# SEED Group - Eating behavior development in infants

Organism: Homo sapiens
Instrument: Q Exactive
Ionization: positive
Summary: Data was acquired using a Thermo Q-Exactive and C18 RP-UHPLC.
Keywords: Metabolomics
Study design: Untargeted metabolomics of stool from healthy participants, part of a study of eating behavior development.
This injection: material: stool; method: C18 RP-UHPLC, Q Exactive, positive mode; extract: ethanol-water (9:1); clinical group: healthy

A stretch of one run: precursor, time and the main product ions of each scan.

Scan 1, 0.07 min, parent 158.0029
"Peak m/z","Int."
"55.935","9"
"72.937","2"
"78.997","11"
"84.960","2"
"88.968","2"
"90.948","2"
"97.008","44"
"106.992","50"
"107.950","2"
"111.968","2"
"112.112","1"
"114.971","1"
"125.002","100"
"125.961","2"
"128.951","12"
"135.945","5"
"146.961","6"
"148.018","1"
"153.956","3"
"158.003","2"

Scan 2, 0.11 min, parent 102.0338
"Peak m/z","Int."
"55.055","2"
"56.965","100"
"57.034","1"
"60.045","3"
"60.958","2"
"70.013","9"
"74.976","2"
"78.997","3"
"79.018","51"
"83.049","1"
"84.960","20"
"85.028","2"
"88.023","21"
"97.008","16"

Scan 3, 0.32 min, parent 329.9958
"Peak m/z","Int."
"62.982","4"
"81.070","5"
"89.060","5"
"114.066","4"
"120.987","4"
"136.048","69"
"144.102","20"
"148.034","4"
"150.014","5"
"162.014","10"
"162.050","31"
"165.013","5"
"166.084","17"
"184.979","4"
"189.018","4"
"191.077","53"
"194.022","100"
"196.987","4"
"209.125","4"
"214.006","29"
"214.998","18"
"216.085","16"
"217.069","7"
"256.046","4"
"262.943","5"
"301.034","19"
"311.071","6"
"319.043","4"

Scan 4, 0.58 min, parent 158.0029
"Peak m/z","Int."
"55.935","7"
"56.965","2"
"72.937","1"
"78.997","8"
"84.081","1"
"84.960","2"
"86.096","1"
"88.968","2"
"90.948","2"
"97.008","43"
"106.992","45"
"107.951","1"
"111.968","2"
"112.076","2"
"112.112","2"
"121.028","2"
"125.002","100"
"125.961","2"
"128.951","8"
"135.945","4"
"146.961","5"
"148.018","1"
"153.956","3"
"158.003","2"

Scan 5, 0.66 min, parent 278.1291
"Peak m/z","Int."
"55.935","1"
"56.965","2"
"70.065","1"
"84.960","4"
"116.070","4"
"136.076","5"
"163.028","3"
"201.922","1"
"204.044","1"
"207.056","3"
"213.923","10"
"219.110","1"
"231.933","2"
"233.070","4"
"234.951","2"
"235.951","1"
"236.013","4"
"236.949","13"
"251.080","1"
"252.045","2"
"254.910","1"
"259.115","100"
"259.965","2"
"260.118","23"
"261.120","2"
"265.910","2"
"274.917","3"
"278.132","16"

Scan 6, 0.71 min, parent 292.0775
"Peak m/z","Int."
"55.055","7"
"56.966","25"
"70.981","7"
"98.975","14"
"115.007","7"
"116.986","13"
"133.017","72"
"134.996","11"
"151.028","39"
"159.033","6"
"163.028","16"
"177.043","100"
"178.047","12"
"189.043","17"
"195.054","19"
"203.059","22"
"205.016","6"
"207.054","23"
"214.953","14"
"221.070","62"
"222.073","11"
"232.964","10"
"233.070","16"
"247.085","26"
"248.089","6"
"249.042","15"
"251.080","8"
"265.095","12"

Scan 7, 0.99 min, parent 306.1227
"Peak m/z","Int."
"55.055","1"
"81.070","2"
"84.081","1"
"84.959","2"
"98.975","1"
"100.075","5"
"116.986","1"
"130.065","2"
"132.081","1"
"159.092","9"
"176.066","1"
"215.089","4"
"217.105","52"
"218.108","10"
"222.993","2"
"231.084","4"
"232.928","1"
"232.965","2"
"247.118","3"
"250.975","2"
"264.874","2"
"264.904","4"
"265.903","2"
"273.094","100"
"274.097","23"
"287.109","2"
"289.119","6"
"306.124","18"

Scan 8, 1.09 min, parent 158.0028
"Peak m/z","Int."
"55.935","11"
"56.965","2"
"72.937","2"
"78.997","9"
"84.081","1"
"84.960","3"
"88.968","3"
"90.948","2"
"97.008","43"
"106.992","43"
"107.950","2"
"111.968","3"
"112.076","2"
"112.112","3"
"125.003","100"
"125.961","3"
"128.951","11"
"129.979","1"
"135.945","5"
"146.961","8"
"148.018","1"
"153.956","4"
"158.003","1"

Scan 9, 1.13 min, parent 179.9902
"Peak m/z","Int."
"56.965","4"
"69.034","1"
"80.050","1"
"84.081","4"
"84.960","9"
"88.952","1"
"95.049","1"
"102.970","2"
"106.065","3"
"108.044","14"
"110.060","1"
"111.968","8"
"112.076","4"
"120.081","1"
"121.065","2"
"129.979","4"
"134.060","6"
"134.096","1"
"138.091","2"
"139.963","1"
"152.070","11"
"155.974","1"
"156.974","7"
"157.974","2"
"161.958","2"
"162.091","9"
"174.985","100"
"175.984","3"

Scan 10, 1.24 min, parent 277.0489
"Peak m/z","Int."
"56.965","7"
"81.070","3"
"84.960","2"
"105.033","10"
"174.023","2"
"192.033","34"
"210.044","86"
"211.047","3"
"213.923","7"
"218.012","3"
"228.055","15"
"230.930","4"
"231.932","2"
"234.952","38"
"235.951","14"
"236.023","72"
"236.950","6"
"237.027","3"
"248.940","10"
"252.962","3"
"254.033","100"
"255.038","5"
"257.967","5"
"258.967","3"
"259.114","9"
"272.044","4"
"274.917","2"
"277.049","2"

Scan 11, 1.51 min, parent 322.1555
"Peak m/z","Int."
"116.004","1"
"193.065","2"
"206.050","1"
"207.054","1"
"233.070","1"
"259.075","3"
"260.080","1"
"261.131","4"
"262.134","2"
"263.136","15"
"264.138","3"
"277.089","3"
"285.971","1"
"294.977","2"
"303.141","100"
"304.144","30"
"305.146","2"

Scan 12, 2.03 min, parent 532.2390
"Peak m/z","Int."
"73.029","4"
"89.060","3"
"259.095","2"
"272.851","3"
"290.046","3"
"349.183","3"
"390.208","4"
"393.209","100"
"394.213","6"
"407.189","4"
"423.219","18"
"471.498","2"
"487.182","31"

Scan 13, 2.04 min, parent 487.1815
"Peak m/z","Int."
"73.029","3"
"87.044","2"
"89.060","2"
"90.977","2"
"133.086","2"
"184.169","2"
"220.935","2"
"349.183","10"
"350.876","1"
"361.183","2"
"368.888","3"
"393.210","100"
"394.213","7"
"407.190","6"
"423.220","13"
"428.853","11"
"446.866","5"
"487.183","16"

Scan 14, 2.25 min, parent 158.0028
"Peak m/z","Int."
"55.935","12"
"56.965","5"
"69.070","1"
"72.937","2"
"78.997","8"
"84.081","2"
"84.960","3"
"88.968","3"
"90.948","3"
"95.049","1"
"97.008","44"
"97.065","2"
"105.034","1"
"106.992","42"
"107.950","2"
"111.968","2"
"112.076","4"
"112.112","3"
"125.003","100"
"125.961","3"
"128.951","12"
"129.979","1"
"130.008","1"
"135.945","6"
"146.961","9"
"148.018","1"
"153.956","4"
"158.001","1"

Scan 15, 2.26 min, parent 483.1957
"Peak m/z","Int."
"114.066","15"
"227.201","3"
"260.061","2"
"349.183","2"
"393.210","100"
"394.214","9"
"401.215","2"
"483.192","32"

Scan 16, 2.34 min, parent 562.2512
"Peak m/z","Int."
"437.236","100"
"438.240","11"
"481.263","10"
"482.266","5"
"543.218","2"

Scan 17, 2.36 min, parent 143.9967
"Peak m/z","Int."
"56.965","4"
"71.049","1"
"79.018","3"
"84.960","100"
"88.023","1"
"97.008","1"
"98.096","2"
"99.044","6"
"102.970","24"
"120.024","4"
"120.981","10"
"121.966","4"
"122.019","5"
"125.986","1"
"127.039","1"
"143.997","2"

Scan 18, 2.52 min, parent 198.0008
"Peak m/z","Int."
"56.965","4"
"70.065","2"
"72.081","3"
"84.081","1"
"84.960","12"
"86.060","1"
"86.096","1"
"95.085","2"
"102.970","2"
"106.992","3"
"125.002","8"
"152.107","2"
"156.974","8"
"157.017","1"
"158.003","4"
"161.958","1"
"170.118","5"
"174.985","100"
"175.026","2"
"175.955","7"
"175.984","2"
"176.012","2"
"179.991","3"
"180.066","2"
"180.102","2"
"183.942","1"
"184.960","4"
"198.001","34"

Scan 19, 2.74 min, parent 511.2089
"Peak m/z","Int."
"56.965","1"
"95.060","1"
"100.991","1"
"119.001","2"
"133.017","1"
"145.017","2"
"163.028","8"
"177.044","3"
"181.039","1"
"189.043","5"
"203.058","1"
"207.054","11"
"221.070","2"
"233.070","14"
"247.085","2"
"251.080","7"
"259.086","1"
"265.095","1"
"277.095","7"
"291.110","1"
"303.111","1"
"321.122","2"
"365.147","1"
"379.165","1"
"409.174","5"
"453.203","3"
"485.302","1"
"511.210","100"

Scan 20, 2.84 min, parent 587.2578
"Peak m/z","Int."
"56.965","2"
"100.991","2"
"119.001","4"
"145.017","5"
"163.028","22"
"181.038","4"
"189.043","18"
"207.054","39"
"215.059","2"
"231.055","2"
"233.070","62"
"234.073","2"
"251.080","32"
"252.083","2"
"259.085","6"
"277.095","51"
"278.099","2"
"303.111","9"
"321.122","16"
"347.138","8"
"365.149","6"
"391.165","3"
"409.174","3"
"435.190","2"
"453.202","4"
"497.227","11"
"541.253","100"
"542.257","10"

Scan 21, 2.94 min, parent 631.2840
"Peak m/z","Int."
"56.965","2"
"100.991","3"
"119.001","6"
"145.017","4"
"163.028","32"
"181.038","5"
"189.043","22"
"207.054","51"
"225.065","2"
"231.054","3"
"233.069","79"
"234.073","3"
"251.080","37"
"259.085","8"
"277.095","58"
"278.098","3"
"303.110","11"
"321.122","23"
"347.138","9"
"365.148","11"
"391.164","8"
"409.174","4"
"435.190","3"
"453.201","3"
"497.228","4"
"541.252","10"
"585.279","100"
"586.282","11"

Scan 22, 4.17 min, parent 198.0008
"Peak m/z","Int."
"56.965","3"
"57.070","1"
"58.065","1"
"67.054","2"
"69.070","1"
"72.081","2"
"81.070","3"
"84.960","5"
"95.085","2"
"97.008","5"
"106.992","18"
"116.986","2"
"125.002","38"
"134.996","2"
"137.096","2"
"156.974","7"
"158.003","17"
"170.117","3"
"174.985","100"
"175.955","2"
"175.984","2"
"176.013","12"
"178.046","2"
"179.990","4"
"180.101","1"
"184.961","3"
"187.052","1"
"198.001","36"

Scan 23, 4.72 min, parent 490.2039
"Peak m/z","Int."
"57.069","2"
"74.095","3"
"81.069","1"
"87.043","1"
"89.058","5"
"95.084","1"
"109.100","1"
"133.086","2"
"171.138","3"
"195.032","2"
"235.030","1"
"258.994","8"
"277.005","20"
"295.015","2"
"349.112","7"
"367.124","25"
"368.129","2"
"385.135","100"
"386.139","7"
"403.146","98"
"404.149","8"
"408.151","3"
"421.157","23"
"422.159","2"
"426.162","5"
"439.167","1"
"444.175","2"
"449.123","1"

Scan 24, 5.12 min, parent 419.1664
"Peak m/z","Int."
"277.005","1"
"337.112","6"
"355.123","2"
"364.130","4"
"373.135","55"
"374.136","4"
"382.141","5"
"385.145","1"
"391.146","100"
"392.149","8"
"396.151","2"
"409.156","10"
"414.162","6"

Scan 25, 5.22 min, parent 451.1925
"Peak m/z","Int."
"55.055","1"
"81.070","1"
"89.060","2"
"99.044","2"
"117.055","2"
"171.138","2"
"351.127","4"
"369.142","3"
"387.150","29"
"388.155","3"
"405.161","100"
"406.164","8"
"410.166","5"
"423.173","12"
"424.178","1"
"427.143","1"
"428.178","16"
"429.180","2"
"446.192","5"

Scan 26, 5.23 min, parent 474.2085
"Peak m/z","Int."
"351.127","5"
"369.140","5"
"387.151","43"
"388.154","3"
"405.162","100"
"406.165","8"
"410.167","6"
"423.172","9"
"428.177","13"
"429.180","1"

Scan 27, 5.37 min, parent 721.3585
"Peak m/z","Int."
"57.070","2"
"87.044","2"
"89.060","6"
"133.086","3"
"145.100","1"
"232.979","5"
"250.989","9"
"309.256","2"
"351.128","5"
"355.263","2"
"369.140","6"
"373.274","3"
"387.151","63"
"388.153","5"
"391.284","2"
"405.161","100"
"406.164","8"
"410.167","1"
"423.172","12"
"428.177","2"
"429.176","3"
"447.189","3"
"583.349","12"
"584.351","3"
"601.359","10"
"602.358","2"
"681.314","4"
"699.331","4"

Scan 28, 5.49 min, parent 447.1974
"Peak m/z","Int."
"67.055","2"
"81.070","2"
"89.060","3"
"93.070","2"
"95.085","3"
"107.086","3"
"109.101","3"
"119.085","2"
"121.065","2"
"121.101","2"
"135.117","2"
"147.116","2"
"149.132","2"
"189.164","2"
"249.184","4"
"365.143","6"
"383.155","10"
"391.154","3"
"392.162","5"
"392.662","2"
"401.167","69"
"401.668","4"
"402.171","7"
"419.177","100"
"420.181","10"
"424.186","2"
"437.188","13"
"442.193","4"

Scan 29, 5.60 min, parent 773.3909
"Peak m/z","Int."
"57.070","1"
"67.055","1"
"71.086","1"
"81.070","1"
"87.044","3"
"89.060","9"
"95.086","1"
"133.086","4"
"232.979","5"
"250.989","10"
"323.257","8"
"324.261","3"
"365.143","5"
"383.155","5"
"401.167","41"
"402.171","3"
"419.177","100"
"420.181","7"
"424.184","1"
"437.188","12"
"442.192","2"
"443.193","2"
"461.203","3"
"611.381","6"
"612.387","1"
"629.391","10"
"630.399","2"
"727.354","1"

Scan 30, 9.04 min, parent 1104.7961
"Peak m/z","Int."
"57.070","2"
"67.054","1"
"71.086","2"
"81.070","2"
"85.101","1"
"87.044","1"
"89.060","3"
"95.085","3"
"109.101","1"
"117.091","1"
"133.086","2"
"199.169","19"
"227.201","100"
"228.204","5"
"255.232","17"
"271.226","1"
